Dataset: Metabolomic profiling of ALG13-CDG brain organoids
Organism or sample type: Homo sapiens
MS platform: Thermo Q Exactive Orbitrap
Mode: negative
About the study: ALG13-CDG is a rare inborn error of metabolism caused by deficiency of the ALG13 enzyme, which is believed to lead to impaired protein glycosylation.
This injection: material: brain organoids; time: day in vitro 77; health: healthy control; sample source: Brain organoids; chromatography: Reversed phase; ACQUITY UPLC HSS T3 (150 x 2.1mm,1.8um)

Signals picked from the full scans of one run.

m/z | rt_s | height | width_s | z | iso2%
249.987 | 88 | 1.0e6 | 4 | - | -
212.075 | 89 | 1.3e7 | 31 | - | -
104.035 | 89 | 5.8e6 | 2 | 1 | -
156.013 | 89 | 3.2e6 | 8 | - | -
156.028 | 89 | 1.2e6 | 4 | - | -
265.995 | 89 | 7.1e5 | 3 | - | -
88.041 | 89 | 8.0e6 | 2 | - | -
115.921 | 89 | 4.7e6 | 4 | - | -
74.025 | 89 | 4.2e6 | 3 | - | -
221.060 | 89 | 1.2e6 | 5 | - | -
242.076 | 89 | 9.6e5 | 4 | - | -
207.045 | 89 | 9.1e5 | 5 | - | -
186.039 | 89 | 5.2e5 | 5 | - | -
172.958 | 89 | 5.1e5 | 5 | - | -
331.127 | 89 | 4.6e5 | 3 | - | -
104.035 | 90 | 8.3e6 | 3 | 1 | -
118.051 | 90 | 6.0e6 | 2 | - | -
131.046 | 90 | 3.5e6 | 5 | 1 | -
316.116 | 90 | 2.6e6 | 5 | 1 | -
272.086 | 90 | 1.4e6 | 3 | - | -
132.924 | 90 | 8.3e5 | 21 | - | -
242.080 | 90 | 7.2e5 | 5 | - | -
337.032 | 90 | 5.2e5 | 4 | - | -
361.137 | 90 | 4.9e5 | 3 | - | -
116.929 | 90 | 1.5e7 | 5 | - | -
284.098 | 90 | 1.4e7 | 5 | 1 | -
127.051 | 90 | 8.7e6 | 3 | 1 | -
214.049 | 90 | 8.0e6 | 4 | 1 | -
254.088 | 90 | 7.0e6 | 6 | 1 | 13
161.046 | 90 | 3.8e6 | 2 | - | -
402.164 | 90 | 2.8e6 | 3 | 1 | -
291.131 | 90 | 1.8e6 | 3 | 1 | -
311.109 | 90 | 1.2e6 | 5 | 1 | -
291.142 | 90 | 9.6e5 | 5 | - | -
242.052 | 90 | 7.7e5 | 6 | - | -
262.000 | 90 | 7.0e5 | 8 | - | -
261.132 | 90 | 5.7e5 | 5 | - | -
243.039 | 90 | 5.7e5 | 5 | - | -
423.080 | 90 | 4.4e5 | 4 | - | -
453.091 | 90 | 4.2e5 | 4 | - | -
146.065 | 91 | 9.6e6 | 4 | 1 | -
332.169 | 91 | 5.2e6 | 4 | 1 | 3
313.113 | 91 | 4.8e6 | 3 | 1 | -
128.035 | 91 | 4.4e6 | 5 | 1 | -
227.065 | 91 | 2.2e6 | 6 | - | -
487.178 | 91 | 2.2e6 | 3 | 1 | -
494.118 | 91 | 1.6e6 | 3 | - | -
146.059 | 91 | 1.3e6 | 4 | - | -
394.112 | 91 | 1.0e6 | 5 | 1 | -
493.120 | 91 | 7.6e5 | 3 | - | -
271.067 | 91 | 7.1e5 | 7 | - | -
329.086 | 91 | 6.5e5 | 3 | - | -
193.065 | 91 | 5.5e5 | 4 | - | -
437.096 | 91 | 4.9e5 | 3 | - | -
261.002 | 91 | 4.8e5 | 7 | - | -
125.036 | 91 | 4.4e5 | 5 | - | -
408.069 | 91 | 4.4e5 | 5 | - | -
286.114 | 91 | 4.1e5 | 5 | - | -
124.007 | 91 | 7.7e6 | 3 | - | -
215.033 | 91 | 7.2e6 | 5 | 1 | 29
108.013 | 91 | 2.1e6 | 3 | - | -
327.140 | 91 | 2.1e6 | 4 | 1 | -
275.148 | 91 | 1.6e6 | 4 | 1 | -
304.070 | 91 | 1.0e6 | 3 | - | -
170.044 | 91 | 9.2e5 | 6 | - | -
114.934 | 91 | 8.0e5 | 22 | - | -
222.077 | 91 | 4.7e5 | 5 | - | -
276.063 | 91 | 4.6e5 | 3 | - | -
466.109 | 91 | 4.4e5 | 3 | - | -
496.180 | 91 | 4.2e5 | 4 | - | -
212.075 | 92 | 1.1e7 | 2 | - | -
288.076 | 92 | 7.6e6 | 3 | 1 | 5
305.158 | 92 | 3.6e6 | 3 | 1 | -
300.130 | 92 | 2.5e6 | 3 | 1 | -
286.102 | 92 | 1.7e6 | 4 | 1 | -
131.035 | 92 | 1.4e6 | 4 | - | -
149.046 | 92 | 1.2e6 | 4 | - | -
366.163 | 92 | 1.2e6 | 3 | - | -
278.981 | 92 | 1.0e6 | 4 | 1 | -
270.119 | 92 | 6.9e5 | 3 | - | -
467.107 | 92 | 6.5e5 | 3 | - | -
460.167 | 92 | 6.1e5 | 3 | - | -
295.119 | 92 | 5.2e5 | 3 | - | -
185.094 | 92 | 4.4e5 | 5 | - | -
181.072 | 93 | 1.5e7 | 3 | 1 | 1
89.025 | 93 | 1.0e7 | 4 | 1 | -
119.035 | 93 | 8.4e6 | 6 | 1 | -
359.119 | 93 | 8.3e6 | 3 | 1 | 2
113.025 | 93 | 7.8e6 | 4 | 1 | -
161.046 | 93 | 6.3e6 | 3 | 1 | -
101.024 | 93 | 4.3e6 | 5 | 1 | -
186.100 | 93 | 3.9e6 | 4 | 1 | -
143.035 | 93 | 3.7e6 | 4 | 1 | -
225.062 | 93 | 3.0e6 | 5 | 1 | -
246.121 | 93 | 2.6e6 | 4 | 1 | -
71.014 | 93 | 2.6e6 | 4 | - | -
277.033 | 93 | 1.6e6 | 4 | - | -
401.130 | 93 | 1.2e6 | 6 | 1 | -
87.009 | 93 | 1.0e6 | 7 | - | -
200.054 | 93 | 9.4e5 | 3 | - | -
412.031 | 93 | 9.3e5 | 3 | - | -
85.030 | 93 | 8.6e5 | 5 | - | -
174.089 | 93 | 8.0e5 | 3 | - | -
241.093 | 93 | 6.9e5 | 3 | - | -
296.110 | 93 | 6.7e5 | 3 | - | -
131.083 | 93 | 5.9e5 | 3 | - | -
217.048 | 93 | 5.5e5 | 5 | - | -
255.072 | 93 | 5.5e5 | 6 | - | -
269.088 | 93 | 5.4e5 | 6 | - | -
175.953 | 93 | 5.4e5 | 4 | - | -
321.080 | 93 | 5.4e5 | 3 | - | -
354.151 | 93 | 5.1e5 | 3 | - | -
95.014 | 93 | 4.4e5 | 5 | - | -
310.125 | 93 | 7.1e6 | 2 | 1 | -
295.994 | 93 | 5.9e5 | 4 | - | -
282.119 | 93 | 5.5e5 | 4 | - | -
476.059 | 93 | 4.2e5 | 3 | - | -
405.142 | 94 | 8.1e5 | 2 | - | -
79.957 | 94 | 6.9e5 | 3 | - | -
212.065 | 94 | 4.6e5 | 3 | - | -
130.062 | 94 | 4.7e6 | 3 | 1 | -
79.957 | 94 | 2.7e6 | 3 | - | -
390.142 | 94 | 6.4e5 | 2 | - | -
499.230 | 94 | 5.8e5 | 2 | - | -
419.170 | 95 | 8.4e6 | 11 | 1 | 4
424.198 | 95 | 5.9e6 | 10 | - | -
79.957 | 95 | 5.4e6 | 2 | - | -
368.160 | 95 | 2.8e6 | 3 | 1 | -
737.328 | 95 | 6.8e5 | 2 | 1 | -
513.147 | 95 | 4.6e5 | 11 | 1 | -
415.139 | 95 | 4.1e5 | 9 | - | -
606.260 | 95 | 6.1e6 | 3 | 1 | 7
844.355 | 95 | 2.1e6 | 3 | 1 | -
122.976 | 95 | 1.6e6 | 2 | - | -
235.076 | 95 | 1.5e6 | 4 | - | -
770.205 | 95 | 9.1e5 | 7 | 1 | 14
354.029 | 95 | 7.0e5 | 20 | - | -
414.051 | 95 | 6.0e5 | 19 | - | -
769.207 | 95 | 4.8e5 | 7 | - | -
713.288 | 96 | 8.7e6 | 3 | 1 | 13
79.957 | 96 | 6.5e6 | 6 | - | -
238.091 | 96 | 3.9e6 | 10 | - | -
238.089 | 96 | 3.7e6 | 10 | - | -
951.382 | 96 | 3.2e6 | 3 | 1 | 15
253.086 | 96 | 5.6e5 | 5 | - | -
473.175 | 96 | 5.0e5 | 3 | - | -
591.132 | 96 | 4.7e5 | 6 | 1 | 41
532.108 | 96 | 4.3e5 | 4 | - | -
237.589 | 96 | 4.1e5 | 3 | - | -
114.056 | 97 | 9.5e6 | 10 | 1 | -
156.013 | 97 | 3.0e6 | 6 | - | -
735.270 | 97 | 8.1e5 | 9 | 1 | -
413.053 | 97 | 7.1e5 | 20 | - | -
140.986 | 97 | 5.6e5 | 6 | - | -
151.061 | 97 | 5.9e5 | 9 | - | -
294.119 | 97 | 4.9e5 | 7 | - | -
458.181 | 98 | 4.5e6 | 6 | 1 | 5
579.208 | 98 | 2.2e6 | 8 | 1 | -
158.939 | 98 | 1.8e6 | 5 | - | -
383.160 | 98 | 4.1e6 | 10 | - | -
497.172 | 98 | 3.4e6 | 14 | 1 | 11
425.202 | 98 | 8.4e5 | 11 | - | -
678.177 | 98 | 4.5e5 | 7 | 1 | -
79.956 | 99 | 1.0e6 | 5 | - | -
254.088 | 99 | 1.0e6 | 7 | 1 | -
474.073 | 99 | 5.1e5 | 7 | - | -
494.194 | 99 | 4.9e5 | 9 | 1 | -
325.125 | 99 | 3.4e6 | 6 | - | -
181.072 | 99 | 3.3e6 | 4 | - | -
284.098 | 99 | 8.4e5 | 6 | - | -
359.119 | 100 | 7.4e5 | 6 | 1 | -
384.163 | 101 | 6.2e5 | 10 | - | -
115.921 | 101 | 8.6e6 | 3 | - | -
298.114 | 101 | 2.3e6 | 7 | 1 | -
405.142 | 101 | 5.7e5 | 7 | - | -
239.077 | 102 | 9.4e6 | 8 | - | -
268.104 | 102 | 2.0e6 | 7 | - | -
215.033 | 102 | 1.6e6 | 9 | - | -
104.035 | 102 | 1.4e6 | 8 | - | -
217.030 | 102 | 5.3e5 | 7 | - | -
326.128 | 102 | 4.6e5 | 6 | - | -
118.051 | 102 | 6.0e6 | 9 | - | -
89.025 | 102 | 3.8e6 | 10 | - | -
156.013 | 102 | 2.8e6 | 18 | - | -
335.068 | 102 | 1.2e6 | 14 | - | -
367.105 | 102 | 6.8e5 | 6 | - | -
278.981 | 102 | 4.5e5 | 6 | - | -
119.035 | 103 | 5.8e6 | 13 | - | -
196.073 | 103 | 2.4e6 | 6 | 1 | -
434.172 | 103 | 8.4e5 | 6 | - | -
115.921 | 103 | 1.6e7 | 2 | - | -
79.957 | 103 | 3.6e6 | 6 | - | -
337.016 | 103 | 3.1e6 | 13 | 1 | -
296.135 | 103 | 1.7e6 | 5 | 1 | -
116.929 | 104 | 1.1e7 | 8 | - | -
130.944 | 104 | 6.6e6 | 8 | - | -
158.939 | 104 | 3.2e6 | 9 | 1 | 79
100.934 | 104 | 2.9e6 | 7 | - | -
319.094 | 104 | 2.6e6 | 18 | 1 | 5
132.924 | 104 | 2.1e6 | 8 | - | -
